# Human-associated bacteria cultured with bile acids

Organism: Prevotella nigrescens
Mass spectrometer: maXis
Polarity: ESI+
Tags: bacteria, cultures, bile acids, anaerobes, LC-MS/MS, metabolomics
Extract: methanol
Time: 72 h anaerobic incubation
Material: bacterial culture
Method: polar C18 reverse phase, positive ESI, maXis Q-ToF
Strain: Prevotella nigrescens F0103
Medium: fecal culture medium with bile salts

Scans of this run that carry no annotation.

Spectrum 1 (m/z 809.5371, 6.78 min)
mz: [86.096, 87.099, 152.159, 184.075, 200.952, 207.999, 226.952, 264.931, 421.824, 552.540, 553.528, 558.486, 559.489, 624.567, 682.477, 683.470, 741.557, 742.562, 743.563, 778.501, 789.503, 791.518]
intensity: [14, 8, 8, 100, 25, 8, 15, 18, 10, 35, 10, 40, 15, 8, 94, 20, 55, 25, 15, 8, 12, 9]

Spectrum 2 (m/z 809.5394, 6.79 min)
mz: [146.984, 184.074, 185.079, 200.956, 216.922, 226.958, 264.923, 298.916, 330.845, 336.928, 476.304, 552.538, 558.480, 559.498, 561.502, 604.526, 682.476, 683.483, 684.479, 716.966, 741.549, 742.555]
intensity: [13, 73, 17, 8, 12, 29, 19, 8, 9, 18, 9, 35, 62, 28, 10, 11, 100, 59, 9, 10, 60, 52]

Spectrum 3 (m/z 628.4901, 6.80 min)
mz: [126.031, 144.062, 200.952, 209.067, 216.923, 218.928, 226.952, 238.931, 250.933, 264.266, 267.119, 272.255, 291.893, 311.299, 328.201, 352.920, 374.919, 489.920, 560.499, 561.502, 562.526, 625.319]
intensity: [5, 5, 6, 7, 5, 8, 11, 5, 5, 9, 5, 4, 4, 4, 5, 4, 4, 5, 100, 24, 6, 5]

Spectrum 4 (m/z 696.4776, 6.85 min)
mz: [216.932, 226.950, 248.886, 309.000, 326.300, 508.652, 516.471, 516.510, 552.539, 553.538, 554.552, 560.502, 561.506, 562.515, 642.306, 693.440, 694.626]
intensity: [5, 10, 3, 3, 3, 3, 4, 3, 32, 11, 6, 100, 43, 9, 4, 4, 45]

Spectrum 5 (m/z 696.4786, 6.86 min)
mz: [226.956, 552.537, 553.546, 560.502, 561.509, 562.511, 694.635]
intensity: [7, 10, 9, 100, 32, 8, 23]

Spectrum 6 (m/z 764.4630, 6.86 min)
mz: [90.978, 125.002, 158.964, 164.011, 166.063, 184.074, 185.081, 200.951, 216.942, 218.920, 226.952, 231.122, 264.267, 264.933, 321.212, 352.909, 415.236, 560.509, 561.509, 562.512, 606.545, 760.995]
intensity: [62, 16, 99, 21, 7, 100, 17, 15, 7, 11, 55, 7, 14, 7, 7, 7, 9, 17, 8, 10, 9, 7]

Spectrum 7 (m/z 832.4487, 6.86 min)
mz: [86.100, 90.978, 112.086, 158.965, 184.076, 184.888, 185.076, 200.952, 226.952, 227.137, 252.874, 286.991, 294.102, 303.151, 352.323, 556.882, 560.503, 561.277, 561.504, 614.386, 736.875, 830.827]
intensity: [12, 18, 4, 46, 100, 7, 15, 7, 90, 4, 6, 4, 4, 4, 4, 5, 35, 4, 12, 4, 5, 7]

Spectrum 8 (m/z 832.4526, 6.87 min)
mz: [90.977, 146.031, 158.965, 184.075, 184.889, 185.078, 226.951, 252.877, 285.947, 294.936, 362.928, 422.105, 560.506, 561.508, 701.413, 829.824]
intensity: [22, 3, 41, 86, 7, 4, 100, 4, 3, 4, 4, 3, 23, 18, 5, 4]

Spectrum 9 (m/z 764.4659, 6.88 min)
mz: [90.977, 101.072, 104.111, 120.966, 158.964, 164.005, 184.074, 185.082, 216.924, 218.920, 226.953, 231.061, 273.163, 279.234, 438.222, 558.476, 560.079, 560.500, 562.513, 599.500, 703.494, 731.477]
intensity: [65, 6, 8, 8, 100, 7, 90, 12, 20, 9, 88, 6, 7, 9, 6, 7, 8, 49, 11, 6, 6, 6]

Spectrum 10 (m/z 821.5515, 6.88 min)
mz: [90.977, 158.964, 184.073, 184.891, 200.949, 216.917, 236.936, 310.918, 430.918, 484.316, 499.162, 560.504, 561.506, 571.510, 639.081, 642.571, 643.557, 694.520, 751.531, 766.566, 808.187, 821.553]
intensity: [22, 28, 59, 20, 16, 23, 13, 13, 12, 12, 14, 21, 18, 15, 11, 21, 14, 15, 19, 22, 11, 100]

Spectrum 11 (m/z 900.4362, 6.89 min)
mz: [90.978, 158.965, 200.961, 216.941, 226.953, 329.249, 362.929, 430.909, 560.503, 561.499, 603.528, 624.861]
intensity: [10, 37, 6, 3, 100, 3, 5, 4, 17, 4, 3, 4]

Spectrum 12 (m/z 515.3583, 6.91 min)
mz: [79.058, 81.070, 121.101, 140.066, 185.888, 197.074, 200.948, 223.068, 229.226, 252.274, 256.258, 264.270, 272.180, 282.283, 283.266, 284.281, 285.261, 459.326, 512.501, 513.345, 513.519, 515.357]
intensity: [8, 8, 6, 7, 6, 6, 6, 5, 6, 6, 16, 100, 7, 16, 6, 6, 7, 6, 6, 9, 9, 34]

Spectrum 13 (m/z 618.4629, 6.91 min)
mz: [82.947, 83.060, 101.998, 126.000, 208.964, 247.936, 289.926, 331.953, 336.954, 413.985, 415.974, 455.993, 457.983, 475.998, 477.994, 540.007, 541.016, 558.018, 560.504, 561.504, 616.542, 616.584]
intensity: [15, 24, 10, 10, 12, 9, 10, 24, 10, 11, 34, 18, 9, 28, 39, 98, 15, 16, 100, 48, 13, 11]

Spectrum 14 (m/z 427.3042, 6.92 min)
mz: [90.978, 158.968, 161.127, 226.952, 252.881, 291.080, 301.147, 316.159, 317.118, 318.139, 343.174, 366.161, 425.231, 425.282, 427.304]
intensity: [53, 48, 5, 34, 5, 5, 12, 5, 4, 6, 7, 4, 8, 10, 100]

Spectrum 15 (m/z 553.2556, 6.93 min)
mz: [99.083, 111.006, 124.110, 135.104, 158.964, 185.041, 193.084, 193.162, 216.927, 264.268, 294.861, 296.330, 377.181, 414.332, 419.178, 419.243, 420.192, 550.410, 550.626, 551.403, 551.637, 553.258]
intensity: [6, 5, 4, 6, 11, 6, 5, 7, 8, 8, 5, 5, 5, 6, 9, 5, 4, 5, 53, 8, 21, 100]

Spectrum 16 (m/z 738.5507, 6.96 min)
mz: [86.097, 146.983, 158.963, 184.074, 185.079, 200.951, 264.265, 289.258, 469.273, 558.484, 559.490, 599.512, 672.642, 673.491, 682.480, 683.485, 684.478, 735.518, 735.653, 736.491, 736.533, 738.549]
intensity: [6, 3, 2, 9, 1, 2, 1, 1, 1, 23, 8, 1, 2, 2, 18, 3, 3, 3, 1, 2, 2, 100]
